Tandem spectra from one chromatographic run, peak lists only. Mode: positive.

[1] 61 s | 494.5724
# Ion m/z,RA
494.5677,100
226.9513,12
158.9642,4
242.2852,3
492.3000,3
492.5495,2
362.9277,2
430.9202,2
463.7772,1
491.3877,1
294.9476,1
261.1412,1
319.9951,1
463.2704,1

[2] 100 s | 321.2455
# Ion m/z,RA
162.9731,100
240.9894,34
180.9846,19
168.9203,9
173.1132,9
203.9938,9
150.9510,9
238.9001,8
245.1326,8
163.9789,8
244.9769,8
182.9969,8
301.2133,8
164.9694,7

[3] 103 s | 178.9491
# Ion m/z,RA
101.0037,100
134.9566,15
148.0002,12
106.9988,12
136.9525,12
103.0020,10
123.0448,10
46.9530,10
107.0853,10
121.1032,10
176.9654,9
97.9962,9
162.9742,9
105.0336,8

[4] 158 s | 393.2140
# Ion m/z,RA
393.2093,100
325.0484,7
373.1655,6
390.2699,5
311.1381,5
173.0791,5
211.0465,5
256.9477,5
313.0403,5
390.3014,5
298.9929,5
326.7838,5
391.2525,5
191.0173,4

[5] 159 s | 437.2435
# Ion m/z,RA
395.0142,100
278.9333,88
345.0907,82
340.8336,78
377.1244,78
323.9155,75
195.9393,72
340.3598,69
391.2101,69
395.1289,68
222.1469,66
243.9002,66
293.8905,66
205.0326,62

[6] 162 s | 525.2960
# Ion m/z,RA
523.3550,100
517.2943,93
241.2959,87
369.1581,87
227.1190,83
327.1756,82
438.8269,80
303.3408,78
151.0046,77
231.0925,73
322.0943,72
405.4894,70
193.0441,68
269.0827,68

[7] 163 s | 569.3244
# Ion m/z,RA
517.0770,100
359.9280,95
152.9478,90
154.1215,90
448.7720,89
413.2693,82
347.1304,79
495.0546,79
567.2757,77
188.9239,67
551.2357,67
169.0494,66
201.0309,66
397.9263,64

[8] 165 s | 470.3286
# Ion m/z,RA
470.3242,100
100.1140,15
248.0923,11
232.1316,10
258.1292,9
455.7689,9
343.2260,8
226.9963,8
468.2499,8
327.2155,7
204.0562,7
223.1357,7
354.8565,7
420.1438,7

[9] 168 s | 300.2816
# Ion m/z,RA
162.9723,100
239.1670,60
93.0691,39
257.9754,39
209.1475,38
202.0208,37
140.1464,36
183.1111,36
279.1096,35
149.0983,34
225.0681,34
235.1678,34
242.9903,34
232.1227,34

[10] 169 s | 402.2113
# Ion m/z,RA
152.0491,100
400.1916,22
347.1325,10
251.1662,6
325.0128,6
176.0744,6
158.1107,5
285.9744,5
162.1376,5
202.1476,5
340.1802,5
199.9942,5
387.1428,5
117.0680,5

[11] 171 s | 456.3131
# Ion m/z,RA
313.2477,100
228.1572,57
341.2473,49
206.0546,36
175.0983,34
195.9976,34
224.1028,34
422.2186,34
166.1354,34
208.0586,34
353.2311,34
116.0730,32
386.1794,32
343.2234,31

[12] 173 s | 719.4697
# Ion m/z,RA
687.4322,100
521.3229,95
336.1804,67
458.2553,55
688.4329,52
459.2590,39
539.3808,32
154.1237,31
310.2026,24
522.3220,24
689.4231,18
138.0927,17
304.1549,17
186.1487,17

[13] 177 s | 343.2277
# Ion m/z,RA
200.1639,100
228.1615,53
229.1564,25
201.1687,18
99.0456,15
116.0694,15
341.1606,11
343.2231,10
187.0603,9
144.1078,8
296.1671,8
277.0650,8
132.0317,7
149.0570,7

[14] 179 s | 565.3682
# Ion m/z,RA
128.0717,100
225.1220,60
208.0964,57
207.1121,57
228.1557,32
226.1258,30
209.1021,26
438.2892,25
362.7427,25
452.2711,25
338.2013,24
341.2436,24
200.1656,24
154.1637,23

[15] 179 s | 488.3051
# Ion m/z,RA
488.2989,100
413.2570,11
414.2679,9
371.2642,8
157.1034,7
204.1384,7
411.3052,7
350.0958,7
423.8066,7
347.1546,7
353.0925,6
436.3455,6
398.1526,6
435.2154,6

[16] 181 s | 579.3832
# Ion m/z,RA
579.3748,100
100.1121,34
208.0958,25
225.1214,21
504.2622,16
242.1781,16
128.0700,13
327.2631,10
355.2607,8
297.1439,8
209.0991,7
289.1159,7
510.2796,7
247.1025,6

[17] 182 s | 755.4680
# Ion m/z,RA
607.4011,100
608.4043,47
753.3870,30
475.2493,24
275.1298,22
239.0872,19
185.1621,19
363.2240,19
736.3677,19
438.3033,18
698.3793,18
297.1332,17
339.1374,17
685.1066,17

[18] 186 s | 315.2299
# Ion m/z,RA
315.2265,100
313.2842,17
313.2079,16
172.0908,11
296.9624,10
266.0912,8
245.1108,7
259.9296,7
313.1371,7
313.1523,7
313.3346,7
269.1256,7
277.2274,7
281.1935,7

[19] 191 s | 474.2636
# Ion m/z,RA
331.9995,100
192.1052,91
209.1193,80
238.9337,80
253.0827,80
397.0417,79
340.1209,76
447.1674,74
153.1276,71
173.0397,71
405.4496,71
455.2217,71
285.1164,70
279.1226,68

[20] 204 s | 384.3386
# Ion m/z,RA
274.1538,100
112.0872,97
344.7318,97
312.1637,95
357.2260,88
322.1302,86
218.2482,81
138.0889,80
139.0988,80
253.1934,78
261.0889,78
158.9674,76
168.9537,76
345.1754,76

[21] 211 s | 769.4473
# Ion m/z,RA
769.4358,100
621.3830,44
452.2708,13
622.3845,6
589.3606,6
737.3951,5
141.0988,5
738.4386,5
373.2689,5
505.2207,5
605.3914,4
684.4909,4
515.8425,4
751.4212,4

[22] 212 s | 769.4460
# Ion m/z,RA
621.3838,100
622.3875,64
723.6718,43
590.3536,41
452.2738,40
621.4452,40
741.4371,40
739.4874,38
737.4106,36
497.8969,34
547.0705,34
724.3412,34
376.2573,33
139.0705,32

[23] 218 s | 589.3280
# Ion m/z,RA
589.3214,100
158.0902,10
226.9551,8
332.6520,7
362.0942,7
350.2783,6
191.1378,6
183.1203,6
218.9483,5
451.8885,5
455.7511,5
470.1347,5
265.8633,5
396.1216,5

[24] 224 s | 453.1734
# Ion m/z,RA
453.1667,100
451.2379,8
403.0725,8
274.2560,7
391.1192,7
239.1652,7
191.0198,6
192.9971,6
406.2313,6
299.0028,6
310.1766,6
445.9140,6
261.1034,6
284.2197,5

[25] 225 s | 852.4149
# Ion m/z,RA
437.1923,100
438.1982,29
180.9723,12
333.0700,12
438.2894,11
423.2416,11
371.9704,10
327.9682,10
261.1460,10
330.1308,9
476.7480,9
499.3107,9
439.8951,8
491.1656,8

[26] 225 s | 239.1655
# Ion m/z,RA
215.0366,100
179.1453,89
197.0326,79
162.9738,74
180.9854,74
237.1522,71
224.2514,50
83.9878,45
199.9513,44
131.9720,44
161.0264,43
200.9488,41
163.1447,38
139.0728,38

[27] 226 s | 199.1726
# Ion m/z,RA
163.1470,100
181.1566,34
125.0948,19
121.1048,18
97.1002,17
99.0785,17
164.1541,16
109.0995,15
139.1141,15
123.1189,12
156.9785,12
93.0708,10
157.9725,10
97.0681,10

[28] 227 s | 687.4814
# Ion m/z,RA
471.2992,100
489.3087,53
333.1578,43
315.1450,35
255.1259,35
213.1142,34
237.1173,32
273.1369,23
471.8004,19
472.2976,18
489.3621,16
231.1289,14
482.7278,13
282.1406,13

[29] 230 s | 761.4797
# Ion m/z,RA
761.4710,100
729.4474,45
336.1813,37
458.2523,37
521.3215,35
549.3134,30
730.4531,29
543.1455,23
223.1437,20
138.0949,17
459.2607,15
154.1210,13
583.3895,13
310.1950,12

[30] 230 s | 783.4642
# Ion m/z,RA
635.3989,100
636.4029,19
559.3777,13
542.3851,11
744.4771,10
342.0880,9
569.2067,9
675.3893,9
635.2512,9
767.4487,9
644.8028,9
319.1870,8
516.2910,8
570.2150,8

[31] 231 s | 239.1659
# Ion m/z,RA
239.1629,100
215.0347,16
197.0263,10
201.1208,9
102.9473,7
181.0546,7
201.0907,7
162.9721,7
214.0294,6
127.9678,6
198.0289,6
142.9825,6
194.9990,6
209.1053,6

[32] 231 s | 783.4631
# Ion m/z,RA
635.3997,100
569.2073,36
636.4050,26
637.3946,26
336.1816,25
559.2561,23
466.2852,22
375.9121,19
713.1863,18
390.2674,18
458.2799,18
680.4212,16
399.6602,16
333.1760,15

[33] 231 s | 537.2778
# Ion m/z,RA
537.2720,100
311.2539,43
312.2628,14
355.1308,7
440.1923,7
237.0397,7
249.0103,6
186.0439,6
313.1321,6
481.1613,6
419.2801,6
254.0338,6
371.2080,6
440.4972,6

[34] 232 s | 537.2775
# Ion m/z,RA
537.2703,100
311.2564,44
312.2587,19
230.9948,5
145.1274,4
385.2729,3
457.2021,3
213.0026,3
293.1130,3
507.2722,3
509.9968,3
522.2363,3
147.0977,3
310.2926,3

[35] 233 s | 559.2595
# Ion m/z,RA
559.2513,100
270.9856,8
518.3004,8
288.9268,7
169.0108,6
495.0952,6
267.1213,6
367.3101,6
328.3759,6
445.2464,6
262.1419,5
288.8117,5
479.2113,5
198.9669,5

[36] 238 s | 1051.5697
# Ion m/z,RA
537.2676,100
538.2681,25
311.2563,24
539.2662,18
312.2590,9
559.2481,8
553.2360,8
371.1877,7
936.7780,7
646.3288,6
562.1443,6
403.2803,6
226.9422,6
561.3047,6

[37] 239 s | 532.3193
# Ion m/z,RA
289.2718,100
311.2551,26
290.2756,13
342.0432,11
304.2811,10
241.1723,10
270.7431,9
384.6790,9
95.0863,9
184.9836,9
355.0476,9
351.1394,8
209.0790,8
341.1861,8

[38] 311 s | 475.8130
# Ion m/z,RA
165.0930,100
392.1534,96
411.2246,70
411.7318,70
467.2923,68
155.0968,65
467.7857,65
211.1185,63
326.1938,63
473.3732,63
137.0665,62
284.9114,61
304.1770,61
370.2260,61

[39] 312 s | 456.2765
# Ion m/z,RA
453.2873,100
389.2051,87
322.0515,68
454.2812,67
217.1089,63
454.2487,60
144.0766,59
318.3974,58
355.3738,55
370.2220,55
453.2598,55
360.2340,54
445.3047,54
177.0870,53

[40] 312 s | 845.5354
# Ion m/z,RA
845.5251,100
622.8655,6
761.3063,6
550.1943,6
654.8062,6
301.1679,5
842.5180,5
799.1232,5
351.9379,5
304.9514,4
808.3485,4
801.7246,4
610.7800,4
722.2115,4

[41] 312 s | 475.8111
# Ion m/z,RA
408.7522,100
468.2828,95
452.2191,92
276.1478,89
309.1573,89
392.1589,89
287.6828,86
205.1407,84
314.1254,83
397.2041,81
177.1108,77
403.2322,77
431.9499,77
467.7906,73

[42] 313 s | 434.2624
# Ion m/z,RA
434.2560,100
326.2630,6
414.2991,5
413.2959,5
188.1032,4
431.2525,4
431.7699,4
327.2671,3
432.2480,3
199.1254,3
243.1266,3
357.1471,2
138.0562,2
155.0993,2

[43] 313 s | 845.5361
# Ion m/z,RA
841.5850,100
842.5759,97
580.2813,86
841.5462,85
273.1432,83
220.9321,80
770.6377,76
274.1375,75
487.1513,75
233.1880,73
136.0803,70
502.3128,70
825.0880,70
724.0154,68

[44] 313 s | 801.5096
# Ion m/z,RA
798.5440,100
797.5344,82
555.8907,77
463.9161,66
498.9773,64
795.2294,64
482.0908,63
594.8942,63
723.3622,63
773.7292,63
165.0879,60
215.0727,59
371.1533,58
590.3690,58

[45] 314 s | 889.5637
# Ion m/z,RA
886.5914,100
436.9447,77
142.9822,70
369.2539,69
211.0376,67
886.5483,66
817.8776,63
372.9691,60
672.4227,59
808.9885,57
381.1350,56
165.0930,54
296.0848,54
606.3615,53

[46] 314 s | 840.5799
# Ion m/z,RA
233.1868,100
133.0849,68
781.5104,60
546.3871,53
145.0697,48
825.2366,48
275.2411,46
385.8432,46
577.7574,46
742.4193,45
303.2405,43
823.5441,42
569.8292,40
163.1171,39

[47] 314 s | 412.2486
# Ion m/z,RA
412.2425,100
410.2366,16
409.2375,9
122.0708,8
163.1120,7
109.1006,7
233.1941,6
279.1230,6
358.9397,6
252.8895,6
321.1201,6
300.9539,6
304.1284,6
407.2228,6

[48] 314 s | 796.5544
# Ion m/z,RA
796.5429,100
233.1902,40
277.2153,33
133.0849,30
278.2209,21
234.1985,20
177.1174,18
780.5283,17
583.8298,16
379.0940,15
414.0468,15
279.1592,15
321.2450,15
528.3483,15

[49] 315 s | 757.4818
# Ion m/z,RA
753.5210,100
243.9465,42
637.2934,40
165.0853,37
664.2929,36
565.9352,35
535.3570,33
199.0942,32
235.0120,32
464.2581,32
294.9386,31
578.7911,31
277.2537,30
627.7430,29

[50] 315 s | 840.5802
# Ion m/z,RA
133.0846,100
233.1895,83
640.0346,59
735.0191,59
207.1066,56
322.2588,53
523.2778,51
177.1108,47
147.0758,46
430.9206,46
274.2560,45
121.1030,44
757.9878,44
720.4691,43

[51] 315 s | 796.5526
# Ion m/z,RA
796.5460,100
233.1912,26
277.2170,25
133.0855,21
779.5154,10
309.1924,9
780.4885,9
750.1069,8
199.0970,8
411.8142,8
715.2699,8
148.0816,7
677.1841,7
147.0783,7

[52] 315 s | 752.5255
# Ion m/z,RA
233.1887,100
736.4855,79
277.2120,78
177.1120,60
221.1392,54
391.2058,53
133.0885,52
234.1889,51
464.2719,51
735.4894,49
220.9321,48
226.9572,47
563.1121,47
572.7880,47

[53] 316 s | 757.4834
# Ion m/z,RA
753.5233,100
754.5195,57
755.9708,39
755.5281,38
226.9495,31
736.4951,28
755.4246,27
156.0821,24
484.9478,24
519.2784,24
121.0667,22

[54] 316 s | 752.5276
# Ion m/z,RA
277.2178,100
233.1899,92
265.1661,54
133.0837,49
121.0678,35
278.2202,32
310.9408,28
702.8835,26
735.4741,26
363.0154,26
204.9096,25
294.2140,25
176.1029,23
165.0898,23

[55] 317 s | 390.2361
# Ion m/z,RA
388.2130,100
387.2198,80
177.1188,77
121.0612,65
246.1333,59
222.9391,57
313.1557,54
332.8481,54
377.1854,54
387.7205,54
209.1206,53
299.1849,53
237.1309,49
307.0993,49

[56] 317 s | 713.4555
# Ion m/z,RA
713.4456,100
709.4891,2
710.4971,1
711.4907,1
692.4667,1
642.3708,1

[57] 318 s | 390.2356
# Ion m/z,RA
387.2210,100
387.7304,60
121.0659,34
177.1108,33
367.2181,33
277.0930,32
287.1766,32
249.1214,31
271.1534,31
188.0851,30
112.9570,29
174.9824,29
196.0839,29
287.1429,29

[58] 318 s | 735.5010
# Ion m/z,RA
277.2157,100
233.1895,75
177.1147,72
623.3629,70
353.2104,61
175.0972,60
732.4170,60
149.0966,54
133.0880,54
303.2321,51
630.4235,47
279.1509,46
367.2143,40
670.4260,40

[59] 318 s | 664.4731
# Ion m/z,RA
664.4633,100
647.4335,12
133.0861,12
233.1902,11
535.3117,7
165.0918,7
277.2117,7
648.4417,6
381.3097,5
221.2487,5
637.2631,5
321.2484,5
347.1638,5
91.1057,4

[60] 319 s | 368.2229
# Ion m/z,RA
365.7093,100
168.0495,41
253.9288,39
147.0831,37
327.2026,36
221.1600,35
365.2098,35
154.1267,34
197.1389,34
303.1703,34
366.2131,34
139.0496,32
243.1174,31
305.9414,31

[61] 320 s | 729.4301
# Ion m/z,RA
134.9983,100
169.0003,96
685.3797,91
226.9453,89
686.3801,84
590.2336,82
642.3702,82
601.0314,80
659.2704,80
228.0290,77
254.0461,77
409.3060,77
393.1293,75
506.3264,75

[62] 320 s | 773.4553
# Ion m/z,RA
729.4124,100
234.0703,61
643.9834,61
430.9745,52
758.3881,52
203.0651,51
321.1257,51
707.7210,50
608.7605,49
726.1002,49
446.3639,48
509.2858,48
397.2440,47
499.0841,45

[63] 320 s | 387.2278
# Ion m/z,RA
387.2222,100
175.0510,18
262.0289,17
138.0422,17
380.2264,16
339.8017,16
183.0775,15
233.0665,15
305.1163,14
105.0702,14
341.9256,14
227.0892,13
248.8577,13
346.3783,13

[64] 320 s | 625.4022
# Ion m/z,RA
625.3934,100
622.4428,1
623.4536,1
202.0849,1
209.1135,1
321.2306,1
321.1807,1
371.1624,1
385.6539,1
299.1301,1
514.3879,1
605.4096,1
168.9847,1
544.0493,1

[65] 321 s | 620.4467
# Ion m/z,RA
603.4126,100
233.1869,55
277.2145,50
133.0834,45
234.1932,30
133.1040,26
221.1382,24
150.1011,22
177.1110,20
491.2980,20
149.0593,19
453.3160,19
149.1152,19
371.2375,19

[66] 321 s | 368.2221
# Ion m/z,RA
365.7058,100
366.2181,80
133.0834,51
303.1526,47
321.1272,46
165.0929,35
327.2117,34
155.0969,31
223.1534,31
321.0737,31
366.2843,30
93.0748,29
365.2116,29
287.1396,26

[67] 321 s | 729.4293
# Ion m/z,RA
640.7698,100
414.2329,92
676.3712,90
687.3752,84
335.8836,82
685.4388,77
145.0649,74
302.1773,74
354.8788,72
545.7125,72
581.8163,72
284.9046,67
340.9839,66
462.8791,64

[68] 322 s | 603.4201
# Ion m/z,RA
603.4121,100
321.2428,42
133.0853,37
233.1876,36
277.2177,34
491.2883,30
235.1359,18
219.1224,17
221.1344,16
177.1117,14
304.2291,12
265.1621,12
492.2874,12
211.1244,11

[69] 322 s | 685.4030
# Ion m/z,RA
685.3936,100
641.3571,9
313.2759,8
163.0764,6
365.6981,6
301.2855,6
603.4030,5
605.3572,5
226.9498,5
233.0634,5
624.2623,5
641.0320,5
135.0006,5
473.8150,5

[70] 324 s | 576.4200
# Ion m/z,RA
576.4119,100
559.3858,39
560.3862,29
277.2156,20
233.1947,14
221.1387,13
447.2554,11
211.1302,10
234.1957,9
147.0790,9
121.0635,8
133.0836,7
321.2346,6
561.4070,6

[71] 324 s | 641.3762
# Ion m/z,RA
373.1655,100
385.1753,98
423.9057,93
596.1430,93
598.3561,93
597.3461,91
600.8806,91
623.2042,89
122.0929,86
594.4919,86
177.1164,84
106.0744,82
133.0859,82
226.9455,82

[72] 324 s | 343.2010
# Ion m/z,RA
343.1973,100
299.1718,14
233.0749,10
332.6630,8
322.6523,7
167.1067,7
179.0233,7
341.2711,7
331.1592,7
209.0764,6
240.1105,6
189.0446,6
119.0835,6
238.0948,6

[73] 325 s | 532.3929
# Ion m/z,RA
532.3865,100
515.3537,93
403.2353,43
516.3640,30
177.1094,20
233.1901,20
321.2390,16
404.2365,14
277.2159,14
517.3533,14
133.0885,11
199.0493,11
278.2331,11
515.2458,11

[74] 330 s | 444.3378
# Ion m/z,RA
315.1792,100
427.3042,73
444.3356,65
428.3058,39
316.1827,32
71.9313,17
442.4191,16
322.1510,16
226.9495,14
347.6752,14
424.2013,13
441.2143,13
360.1201,13
177.1150,12

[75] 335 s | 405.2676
# Ion m/z,RA
405.2621,100
403.1534,7
309.0277,5
324.8900,5
214.9120,5
279.8943,5
199.0997,5
181.1596,5
403.1881,5
130.9976,4
403.2520,4
261.0373,4
244.2200,4
203.1387,4

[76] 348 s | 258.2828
# Ion m/z,RA
256.2988,100
256.2627,62
187.0572,59
223.1145,59
133.0970,54
198.1851,51
195.0956,48
216.1391,45
164.9444,43
99.0607,42
199.1248,42
224.0936,39
181.0524,37
123.1152,36

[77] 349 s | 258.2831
# Ion m/z,RA
256.2943,100
215.2007,61
201.0447,52
256.2654,49
137.1361,47
151.1095,47
191.0772,47
191.9503,44
186.1084,43
217.0851,43
205.1232,40
215.0956,40
193.2014,39
179.0680,39

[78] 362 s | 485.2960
# Ion m/z,RA
485.2909,100
411.2361,14
291.2343,13
166.0915,11
463.2638,11
383.1551,10
188.1039,10
346.8963,9
221.1388,9
364.2031,9
406.1678,9
429.2523,9
199.1233,9
465.2793,9

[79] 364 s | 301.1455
# Ion m/z,RA
222.8382,100
220.9349,98
299.1678,98
276.1444,93
129.0278,86
240.9806,86
195.9752,84
240.9497,81
168.9484,79
233.0784,79
136.0802,77
219.0957,75
255.2623,75
271.0877,75

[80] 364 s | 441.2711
# Ion m/z,RA
378.7256,100
288.9174,93
424.1671,89
430.7757,87
430.2680,82
327.9355,80
228.1279,76
389.6718,74
439.2646,74
232.9022,72
319.1755,72
438.2384,72
238.9642,70
292.2341,70

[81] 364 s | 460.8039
# Ion m/z,RA
389.2147,100
453.8116,99
155.9977,97
298.1772,97
452.8031,91
199.0941,88
417.1502,78
452.2867,78
276.1609,75
390.2259,75
392.8842,75
183.0612,73
450.7979,73
188.0904,72

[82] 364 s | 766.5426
# Ion m/z,RA
766.5312,100
751.5188,56
428.0701,52
163.1093,50
619.3039,49
583.3339,48
749.5173,47
286.1117,45
310.1168,45
268.1758,44
437.8850,44
729.4982,44
177.1160,42
271.0320,41

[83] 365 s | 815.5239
# Ion m/z,RA
812.5714,100
133.0887,71
812.5159,68
698.2223,67
281.0410,65
379.0318,56
724.4490,55
132.9847,54
811.5651,54
811.1860,53
755.5184,52
182.9347,51
720.2179,49
194.8818,48

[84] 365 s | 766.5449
# Ion m/z,RA
247.2025,100
634.9039,66
465.2715,53
584.8494,52
325.0623,48
672.8973,47
265.1988,46
289.9219,46
762.4380,46
196.9572,45
430.9123,45
477.0348,44
301.1368,42
764.3077,42

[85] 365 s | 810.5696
# Ion m/z,RA
375.2170,100
400.9574,97
564.8892,95
274.2395,87
636.7206,84
291.2212,82
288.9264,80
160.1263,75
350.9044,75
783.6591,75
457.0569,72
243.1172,70
718.7444,70
438.1893,69

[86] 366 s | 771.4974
# Ion m/z,RA
767.5228,100
559.2689,59
288.9295,57
163.0355,54
226.9552,53
706.7037,52
286.9875,51
443.0057,51
565.1346,51
507.9527,49
701.3806,49
149.0980,48
214.1161,48
699.3896,48

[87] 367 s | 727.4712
# Ion m/z,RA
723.5136,100
226.9480,62
645.8120,55
259.1221,53
672.7830,46
353.2194,45
257.1896,42
419.1850,42
301.1715,40
121.0678,39
388.8705,39
436.8900,38
439.1143,38
551.5110,38

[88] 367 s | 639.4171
# Ion m/z,RA
191.1158,100
326.8191,92
521.1896,88
636.2982,88
301.1676,86
347.1598,86
383.3369,86
523.8419,86
554.1784,84
354.2076,80
326.2796,78
548.2907,78
554.8533,78
271.2449,77

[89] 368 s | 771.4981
# Ion m/z,RA
226.9462,100
685.4032,83
768.5426,72
769.5289,69
767.5187,65
187.0873,59
133.0810,58
270.9631,57
269.9976,53
658.7639,53
442.3316,52
107.9663,51
493.3820,51
604.4167,51

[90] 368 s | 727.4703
# Ion m/z,RA
661.8887,100
201.1239,83
566.2615,78
669.4422,78
212.9413,77
235.1034,77
243.1233,75
253.0665,75
122.0707,72
320.8737,69
700.3955,69
725.2990,69
657.8447,67
682.4351,66

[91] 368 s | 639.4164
# Ion m/z,RA
639.4080,100
555.1958,7
161.1150,6
424.3024,6
363.2318,5
538.8805,5
551.2261,5
133.0925,5
477.1345,5
500.3426,5
637.2426,5
248.2111,5
354.2115,5
569.3441,5

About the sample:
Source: Cyanobacteria
Mass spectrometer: maXis
Preparation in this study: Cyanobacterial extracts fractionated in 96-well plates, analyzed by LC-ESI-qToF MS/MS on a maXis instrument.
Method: LC-ESI-qToF MS/MS, maXis
Project: Cyanobacteria
